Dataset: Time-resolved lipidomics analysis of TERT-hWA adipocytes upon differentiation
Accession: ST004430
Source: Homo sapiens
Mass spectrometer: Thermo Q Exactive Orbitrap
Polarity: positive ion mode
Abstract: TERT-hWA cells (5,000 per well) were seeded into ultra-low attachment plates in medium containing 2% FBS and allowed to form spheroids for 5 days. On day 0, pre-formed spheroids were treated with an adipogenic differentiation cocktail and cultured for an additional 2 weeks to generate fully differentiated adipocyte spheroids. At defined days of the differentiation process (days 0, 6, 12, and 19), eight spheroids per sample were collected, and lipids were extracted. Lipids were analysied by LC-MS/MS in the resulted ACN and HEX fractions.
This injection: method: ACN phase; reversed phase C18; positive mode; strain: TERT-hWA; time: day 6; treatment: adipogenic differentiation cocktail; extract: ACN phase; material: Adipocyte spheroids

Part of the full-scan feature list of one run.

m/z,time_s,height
574.6263,73,4.0e4
297.2053,73,3.9e4
308.2219,73,3.5e4
285.2212,73,3.3e4
435.1714,76,1.4e5
338.7964,76,1.0e5
352.2849,76,1.0e5
334.2951,76,9.0e4
375.1992,76,8.8e4
329.2087,76,8.3e4
270.2429,76,7.9e4
447.2614,76,7.7e4
257.2113,76,6.2e4
254.2481,76,6.1e4
292.2261,76,5.2e4
332.2432,76,4.6e4
370.2954,76,4.3e4
295.2267,76,4.1e4
315.3008,76,3.9e4
336.2382,76,3.9e4
261.1850,76,3.1e4
280.8380,78,1.4e5
285.1848,78,1.0e5
365.2779,78,9.3e4
294.2407,78,8.6e4
328.2481,78,7.0e4
330.2640,78,6.7e4
406.7842,78,5.2e4
346.2955,78,4.3e4
271.1695,78,4.2e4
277.2161,78,3.8e4
263.2007,78,3.6e4
317.3165,78,3.4e4
466.7407,78,2.3e4
402.2852,78,2.1e4
253.1800,81,1.5e5
325.1999,81,9.5e4
565.3540,81,8.8e4
282.8350,81,8.4e4
370.2589,81,8.0e4
350.2691,81,6.9e4
305.2108,81,6.5e4
306.2640,81,6.1e4
283.2264,81,4.5e4
328.2849,81,3.9e4
345.2400,81,3.6e4
374.2540,81,3.1e4
420.8118,81,2.9e4
336.8517,81,2.9e4
543.3410,84,1.1e5
356.2433,84,9.3e4
521.3277,84,9.3e4
376.3061,84,8.4e4
323.2207,84,7.4e4
368.2799,84,7.3e4
348.8255,84,6.8e4
350.8222,84,4.6e4
343.1322,84,4.3e4
358.2955,84,4.3e4
499.3148,86,9.3e4
287.2006,86,9.2e4
337.2355,86,9.0e4
480.3536,86,7.9e4
253.1624,86,6.1e4
280.2484,86,5.6e4
332.2588,86,5.6e4
422.7696,86,3.0e4
404.8392,86,2.4e4
266.2118,89,1.0e5
293.2099,89,8.2e4
316.2849,89,7.4e4
320.2435,89,6.4e4
477.3015,89,5.0e4
309.1827,89,4.3e4
366.3007,89,3.5e4
271.2057,89,3.0e4
390.3218,89,2.5e4
394.2964,89,1.9e4
277.1801,92,1.3e5
364.2846,92,5.7e4
271.1154,92,4.2e4
291.1953,92,3.8e4
278.2118,92,3.5e4
468.2604,92,2.8e4
474.7723,92,2.2e4
309.2417,92,1.9e4
384.2750,94,1.3e5
339.2169,94,1.2e5
382.2592,94,1.0e5
327.1575,94,5.6e4
337.2009,94,4.5e4
386.2909,94,2.3e4
615.4881,94,1.8e4
307.1884,97,1.3e5
378.3218,97,6.8e4
277.1627,97,2.4e4
251.2007,100,6.8e4
330.1703,100,6.5e4
261.2216,100,4.3e4
415.1063,100,3.9e4
339.2527,100,3.2e4
477.0972,100,3.0e4
280.8905,100,2.1e4
422.8091,100,1.8e4
369.3478,102,1.3e5
357.1474,102,1.0e5
288.2536,102,9.4e4
372.2747,102,8.1e4
412.3061,102,5.1e4
425.1350,102,3.9e4
290.2329,102,3.2e4
396.3116,102,2.0e4
343.2591,105,1.0e5
314.3055,105,4.8e4
286.2743,105,4.1e4
266.1965,105,1.7e4
507.3699,108,1.3e5
489.3583,108,1.2e5
416.2681,108,1.1e5
620.4374,108,9.3e4
368.3162,108,5.4e4
616.4641,108,4.7e4
267.2320,108,2.6e4
322.2730,108,2.5e4
365.3458,108,2.0e4
368.8226,108,1.8e4
548.3471,110,1.4e5
576.4114,110,1.1e5
262.8881,110,1.0e5
324.2533,110,9.2e4
278.8935,110,6.4e4
289.2163,110,6.3e4
542.3251,110,5.8e4
362.8533,110,4.8e4
572.4377,110,4.7e4
334.2743,110,4.7e4
346.8804,110,4.5e4
470.3331,110,2.7e4
382.8373,110,2.7e4
295.1523,110,2.0e4
284.8497,110,1.9e4
420.2597,110,1.6e4
356.3889,110,1.6e4
532.3849,113,1.2e5
288.9221,113,1.2e5
864.6265,113,1.0e5
368.2925,113,1.0e5
342.1679,113,9.2e4
310.2016,113,8.6e4
265.1439,113,8.2e4
352.2482,113,7.3e4
294.8659,113,7.1e4
430.8409,113,6.5e4
528.4113,113,6.4e4
364.8106,113,5.8e4
338.2324,113,4.0e4
307.2260,113,3.9e4
366.2642,113,3.9e4
746.5269,113,3.8e4
291.1781,113,3.4e4
388.3425,113,2.5e4
272.1496,113,2.3e4
416.3740,113,2.2e4
273.8614,113,2.2e4
496.8267,113,2.1e4
281.1730,116,1.2e5
484.3850,116,6.7e4
318.3006,116,6.4e4
702.5008,116,6.0e4
276.2173,116,5.6e4
399.1785,116,4.6e4
374.3270,116,3.9e4
436.7975,116,2.9e4
273.2214,116,2.4e4
280.0970,116,2.4e4
321.2047,116,2.4e4
284.8378,116,2.2e4
392.2649,116,2.0e4
351.2509,116,2.0e4
444.3325,118,1.3e5
320.2585,118,1.2e5
318.2430,118,9.8e4
658.4744,118,8.4e4
440.3589,118,7.0e4
296.2586,118,2.9e4
420.8248,118,2.3e4
504.7845,118,2.3e4
356.3162,118,2.2e4
400.3064,121,1.2e5
614.4480,121,1.2e5
386.2907,121,5.3e4
275.2372,124,1.2e5
338.3055,124,1.1e5
396.3324,124,8.0e4
372.3110,124,5.1e4
344.2797,124,4.5e4
349.2358,124,2.5e4
296.8628,124,2.4e4
394.2590,124,2.4e4
398.2905,126,1.2e5
